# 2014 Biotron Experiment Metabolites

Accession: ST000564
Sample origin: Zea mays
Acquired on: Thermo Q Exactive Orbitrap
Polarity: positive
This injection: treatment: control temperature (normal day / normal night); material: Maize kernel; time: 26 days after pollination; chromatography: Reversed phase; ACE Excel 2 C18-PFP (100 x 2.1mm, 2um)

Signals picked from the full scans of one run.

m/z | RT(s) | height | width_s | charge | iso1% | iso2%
118.0529 | 1037 | 2.0e5 | 1 | - | - | -
149.0627 | 1037 | 1.6e5 | 4 | - | - | -
149.1301 | 1037 | 1.6e5 | 2 | - | - | -
123.0639 | 1037 | 1.2e5 | 3 | - | - | -
135.1217 | 1038 | 3.8e5 | 5 | - | - | -
95.0609 | 1039 | 1.5e6 | 8 | - | - | -
108.0569 | 1039 | 5.7e5 | 2 | - | - | -
135.0379 | 1039 | 5.1e5 | 4 | 1 | 6 | -
136.0868 | 1039 | 4.1e5 | 5 | - | - | -
137.0861 | 1039 | 3.1e5 | 19 | - | - | -
95.0502 | 1039 | 2.6e5 | 5 | - | - | -
118.0529 | 1039 | 2.5e5 | 2 | - | - | -
161.0285 | 1039 | 2.4e5 | 4 | - | - | -
135.1126 | 1039 | 1.9e5 | 11 | - | - | -
94.0291 | 1039 | 1.9e5 | 4 | - | - | -
107.0317 | 1039 | 1.0e5 | 5 | - | - | -
135.0475 | 1039 | 1.2e5 | 8 | - | - | -
118.0530 | 1041 | 2.6e5 | 2 | 1 | 7 | -
95.0501 | 1042 | 2.3e5 | 3 | - | - | -
161.1262 | 1042 | 8.8e4 | 4 | - | - | -
111.0752 | 1042 | 8.7e4 | 11 | - | - | -
135.1205 | 1042 | 3.8e5 | 1 | - | - | -
120.0526 | 1043 | 1.1e5 | 4 | - | - | -
123.0758 | 1043 | 1.6e5 | 10 | - | - | -
135.0459 | 1043 | 2.0e5 | 7 | - | - | -
94.0296 | 1043 | 1.8e5 | 3 | - | - | -
96.0644 | 1043 | 1.3e5 | 4 | - | - | -
149.0448 | 1043 | 9.3e4 | 1 | - | - | -
94.0344 | 1043 | 8.2e4 | 2 | - | - | -
95.0502 | 1044 | 2.7e5 | 5 | - | - | -
135.1201 | 1044 | 4.7e5 | 2 | - | - | -
136.0869 | 1044 | 3.7e5 | 5 | - | - | -
94.0769 | 1044 | 1.9e5 | 2 | - | - | -
95.0246 | 1044 | 1.1e5 | 10 | - | - | -
85.0614 | 1044 | 8.4e4 | 3 | - | - | -
149.0356 | 1045 | 1.2e5 | 3 | - | - | -
135.0621 | 1046 | 3.2e5 | 6 | - | - | -
95.0609 | 1047 | 1.5e6 | 4 | - | - | -
135.0379 | 1047 | 4.8e5 | 3 | - | - | -
80.0503 | 1047 | 9.0e4 | 9 | - | - | -
120.0212 | 1047 | 8.6e4 | 6 | - | - | -
118.0530 | 1049 | 3.1e5 | 8 | 1 | 7 | -
120.0214 | 1049 | 9.3e4 | 2 | - | - | -
